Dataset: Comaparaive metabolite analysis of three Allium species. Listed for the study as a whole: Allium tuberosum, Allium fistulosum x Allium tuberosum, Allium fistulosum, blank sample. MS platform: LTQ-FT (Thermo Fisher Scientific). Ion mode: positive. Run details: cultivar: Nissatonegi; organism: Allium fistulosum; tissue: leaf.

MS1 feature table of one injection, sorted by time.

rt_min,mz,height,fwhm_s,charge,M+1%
40.93,532.348,5.6e4,13,-,-
40.93,810.380,4.1e4,124,-,-
40.93,1123.595,2.6e4,7,-,-
40.93,1352.894,2.0e4,13,-,-
40.93,1495.671,1.9e4,11,-,-
40.93,142.097,1.9e4,47,-,-
40.96,469.354,5.6e4,127,-,-
40.96,615.247,5.0e4,9,-,-
40.96,810.378,4.3e4,69,-,-
40.96,421.012,2.3e4,18,-,-
40.96,1143.336,1.9e4,11,-,-
40.96,482.154,1.6e4,42,-,-
40.99,235.183,4.9e4,6,-,-
40.99,556.173,2.5e4,55,-,-
40.99,380.037,2.2e4,58,-,-
40.99,578.311,1.6e4,46,-,-
40.99,463.120,1.6e4,13,-,-
41.02,655.391,3.4e4,7,-,-
41.05,315.096,7.6e4,7,-,-
41.05,811.386,1.8e4,49,-,-
41.08,723.432,5.6e4,11,1,36
41.08,551.425,2.6e4,42,-,-
41.08,378.029,2.4e4,49,-,-
41.08,466.127,1.5e4,27,-,-
41.08,142.097,1.3e4,15,-,-
41.11,563.056,1.7e4,11,-,-
41.14,537.141,2.1e4,13,-,-
41.14,685.187,1.8e4,18,-,-
41.17,989.256,3.3e4,14,1,54
41.17,280.248,1.7e4,12,-,-
41.17,379.043,1.4e4,21,-,-
41.20,756.109,3.2e4,91,-,-
41.20,703.212,1.6e4,9,-,-
41.20,628.184,1.5e4,16,-,-
41.20,1102.669,1.4e4,20,-,-
41.20,380.985,1.4e4,12,-,-
41.23,315.097,8.0e4,9,-,-
41.23,224.012,5.3e4,12,-,-
41.23,507.272,3.4e4,16,-,-
41.23,412.023,3.2e4,20,-,-
41.26,615.155,4.0e4,20,-,-
41.32,818.412,2.4e4,23,-,-
41.32,483.050,1.4e4,14,-,-
41.35,810.843,1.5e4,60,-,-
41.38,464.130,6.9e4,53,-,-
41.38,343.266,2.2e4,42,-,-
41.41,810.880,3.6e4,120,-,-
41.41,609.311,2.1e4,212,-,-
41.41,359.747,2.1e4,13,-,-
41.41,269.814,2.0e4,13,-,-
41.44,376.022,1.3e4,38,-,-
41.47,315.089,5.1e4,56,-,-
41.47,683.090,1.9e4,49,-,-
41.47,757.109,1.8e4,60,-,-
41.50,236.185,6.3e4,13,-,-
41.50,463.121,2.7e4,40,-,-
41.50,301.042,2.4e4,24,-,-
41.50,345.282,1.4e4,20,-,-
41.52,599.430,3.1e4,10,-,-
41.52,376.031,2.7e4,29,-,-
41.52,600.424,2.5e4,10,-,-
41.52,1120.733,1.7e4,14,-,-
41.52,1123.597,1.4e4,6,-,-
41.52,512.273,1.4e4,19,-,-
41.55,465.127,5.6e4,111,1,31
41.55,532.349,3.0e4,8,-,-
41.55,540.940,1.9e4,57,-,-
41.55,481.157,1.8e4,38,-,-
41.55,142.098,1.7e4,51,-,-
41.58,489.037,3.1e4,76,-,-
41.60,264.090,2.3e4,13,-,-
41.60,463.115,1.6e4,18,-,-
41.60,380.041,1.5e4,11,-,-
41.60,223.064,1.3e4,22,-,-
41.63,810.937,4.4e4,294,-,-
41.63,541.274,1.4e4,26,-,-
41.66,315.096,8.7e4,20,-,-
41.66,682.091,5.5e4,176,-,-
41.69,391.109,7.0e4,156,-,-
41.69,235.183,4.7e4,5,-,-
41.72,224.012,5.6e4,26,-,-
41.72,519.139,3.9e4,90,1,39
41.72,376.032,3.2e4,14,-,-
41.72,316.088,1.9e4,18,-,-
41.72,583.415,1.8e4,14,-,-
41.75,264.090,2.2e4,14,-,-
41.75,684.086,1.6e4,14,-,-
41.78,465.127,6.0e4,14,-,-
41.78,810.434,6.0e4,274,-,-
41.78,315.089,4.6e4,9,-,-
41.78,496.347,2.0e4,16,-,-
41.78,612.290,1.4e4,14,-,-
41.80,469.354,6.0e4,113,-,-
41.80,392.108,1.7e4,18,-,-
41.80,512.273,1.6e4,23,-,-
41.83,297.082,4.1e4,65,-,-
41.83,1133.744,2.5e4,74,-,-
41.83,269.811,2.0e4,49,-,-
41.86,539.619,2.2e4,54,-,-
41.86,359.744,1.8e4,20,-,-
